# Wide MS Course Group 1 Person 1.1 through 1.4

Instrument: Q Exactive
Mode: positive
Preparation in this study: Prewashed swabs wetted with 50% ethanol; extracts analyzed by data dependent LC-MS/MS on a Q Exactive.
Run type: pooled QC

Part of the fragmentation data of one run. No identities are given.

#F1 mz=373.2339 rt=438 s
ms2 = [(81.0711,2),(90.9772,65),(210.7679,3),(327.1924,4),(327.2271,100),(328.2299,25),(373.2360,25)]

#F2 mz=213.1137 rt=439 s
ms2 = [(81.0713,2),(83.0867,2),(88.0771,7),(91.0557,6),(94.0665,1),(95.0872,5),(109.0771,1),(122.0728,6),(129.0496,5),(130.0629,6),(131.0283,2),(145.0427,8),(161.0849,1),(161.1339,2),(172.0738,2),(173.0839,4),(174.0789,2),(190.0069,2),(192.0050,1),(195.1333,4),(197.1127,2),(213.1167,100)]

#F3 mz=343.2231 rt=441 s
ms2 = [(82.9462,3),(85.0770,4),(89.0609,11),(90.9779,16),(95.0863,3),(97.1026,3),(105.0340,31),(107.9684,15),(109.1029,3),(115.1128,3),(118.1084,3),(133.0871,6),(163.0753,46),(164.0807,4),(230.8411,3),(299.2003,16),(327.2033,4),(327.6790,4),(343.2220,100)]

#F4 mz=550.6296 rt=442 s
ms2 = [(101.0722,4),(298.3513,4),(550.6283,100)]

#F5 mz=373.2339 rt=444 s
ms2 = [(90.9771,64),(125.0614,2),(327.1926,4),(327.2268,100),(328.2304,28),(373.2366,25)]

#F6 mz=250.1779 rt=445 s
ms2 = [(79.0554,27),(81.0710,34),(95.0867,32),(97.0768,25),(101.0608,20),(110.0729,100),(124.0880,36)]

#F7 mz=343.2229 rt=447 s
ms2 = [(80.9492,6),(89.0612,15),(90.9781,13),(95.0869,4),(101.0076,3),(105.0339,32),(107.9678,6),(133.0876,13),(163.0776,50),(164.0805,6),(164.1726,3),(241.7957,3),(252.2924,3),(299.1964,21),(327.2071,12),(343.2221,100)]

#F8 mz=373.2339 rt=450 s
ms2 = [(85.0774,2),(90.9771,57),(101.0719,2),(226.1101,2),(327.1935,6),(327.2271,100),(328.2300,24),(373.2356,22)]

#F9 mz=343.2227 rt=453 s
ms2 = [(80.9489,7),(80.9648,3),(80.9694,3),(85.0773,7),(89.0608,13),(90.9781,20),(93.0719,3),(97.1021,3),(105.0339,35),(107.9683,13),(133.0865,9),(163.0753,42),(299.1960,25),(327.2056,6),(343.2226,100)]

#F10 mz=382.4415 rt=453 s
ms2 = [(81.0710,3),(83.0865,3),(95.0869,4),(97.1024,3),(123.1183,3),(135.1178,4),(247.1802,3),(303.3080,4),(315.1962,13),(316.1987,3),(321.3204,10),(336.8981,4),(338.3475,32),(343.2228,17),(382.4402,100)]

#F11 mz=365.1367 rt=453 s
ms2 = [(83.0867,22),(85.0772,19),(90.9778,41),(110.0726,31),(184.8916,92),(257.2293,21),(290.3061,22),(299.1260,19),(303.2368,100),(319.2291,35)]

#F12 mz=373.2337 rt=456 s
ms2 = [(79.0711,2),(80.9491,3),(90.9781,64),(112.1488,2),(229.0319,2),(327.1923,6),(327.2268,100),(328.2299,20),(373.2359,23)]

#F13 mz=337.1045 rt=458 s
ms2 = [(81.0711,22),(83.0865,54),(95.0868,43),(97.1028,100),(101.0609,26),(135.0040,67),(135.1183,20),(203.0685,31),(205.1647,19),(321.3178,36)]

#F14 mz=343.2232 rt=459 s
ms2 = [(76.0409,3),(80.9490,6),(82.1135,3),(89.0609,6),(90.9731,3),(90.9780,19),(95.0868,3),(105.0351,27),(107.9684,12),(133.0869,7),(163.0775,39),(299.2014,22),(327.2068,6),(343.2220,100)]

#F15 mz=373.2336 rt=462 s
ms2 = [(80.9491,3),(90.9772,60),(327.1926,5),(327.2270,100),(328.2309,27),(373.2363,25)]

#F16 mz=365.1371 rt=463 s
ms2 = [(90.9780,11),(104.8723,6),(110.0725,9),(162.9993,8),(184.8914,34),(303.2363,11),(365.1355,100)]

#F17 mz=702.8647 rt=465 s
ms2 = [(90.9771,41),(158.9640,53),(226.9513,100),(227.9548,4),(294.9386,7),(362.9259,21),(430.9135,7)]

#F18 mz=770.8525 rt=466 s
ms2 = [(90.9771,39),(158.9640,46),(226.9513,100),(227.9544,5),(294.9386,6),(362.9261,23),(430.9138,11)]

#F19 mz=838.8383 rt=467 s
ms2 = [(89.0612,4),(90.9771,35),(158.9641,45),(216.9260,5),(226.9304,5),(226.9514,100),(227.9585,4),(294.9391,7),(296.8699,4),(362.9260,24),(430.9133,17)]

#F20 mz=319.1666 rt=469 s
ms2 = [(90.9782,4),(109.9418,1),(149.0731,4),(167.9010,1),(184.8888,18),(198.8406,1),(213.1165,1),(216.8525,3),(217.9038,1),(234.8598,9),(244.8635,2),(246.8596,1),(252.8802,2),(255.8488,1),(256.8440,8),(272.8600,5),(273.8620,3),(274.8546,32),(281.9899,1),(290.0703,1),(297.8720,1),(319.1663,100)]

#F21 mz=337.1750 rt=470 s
ms2 = [(148.0888,6),(149.0709,78),(150.0748,8),(206.8935,2),(213.1131,18),(214.1001,3),(214.1194,6),(232.8703,9),(234.8727,2),(254.1442,6),(272.8653,11),(274.8668,2),(290.8488,3),(290.8816,10),(292.8816,4),(295.1699,5),(296.1186,6),(296.1500,100),(297.1531,13),(308.8564,5),(310.8529,3),(332.8498,2)]

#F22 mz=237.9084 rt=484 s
ms2 = [(84.9602,60),(87.0452,8),(89.0612,74),(90.9779,12),(95.0870,7),(105.0345,15),(133.0878,38),(155.9765,7),(163.0773,23),(183.9141,19),(197.9161,7),(200.9206,8),(201.9257,29),(203.9415,7),(213.9228,75),(214.9251,11),(216.8938,11),(218.9305,7),(231.9369,9),(234.9039,10),(234.9642,7),(237.9088,100)]

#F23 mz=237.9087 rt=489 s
ms2 = [(84.9603,48),(87.0455,25),(89.0602,68),(90.9780,32),(102.9715,8),(105.0349,29),(113.9655,5),(133.0781,7),(133.0877,32),(163.0773,24),(177.1152,7),(183.9154,26),(190.9344,6),(200.9205,13),(201.9240,9),(203.9412,8),(213.9225,77),(214.9269,30),(218.9314,14),(228.9139,7),(231.9368,14),(237.9122,100)]

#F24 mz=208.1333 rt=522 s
ms2 = [(81.0712,4),(84.9607,9),(86.0611,4),(87.0455,5),(107.0502,6),(107.0870,4),(121.0661,6),(121.1027,3),(133.1032,4),(149.0598,100),(150.0652,14),(151.0410,14),(177.0564,6),(184.9718,14),(185.9281,25),(186.9376,5),(192.1048,19),(203.9385,71),(208.1365,74)]

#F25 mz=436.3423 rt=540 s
ms2 = [(87.9269,2),(89.9785,2),(149.0253,100),(150.0285,11),(167.0360,14),(231.9113,3),(257.0503,3),(275.7198,3)]
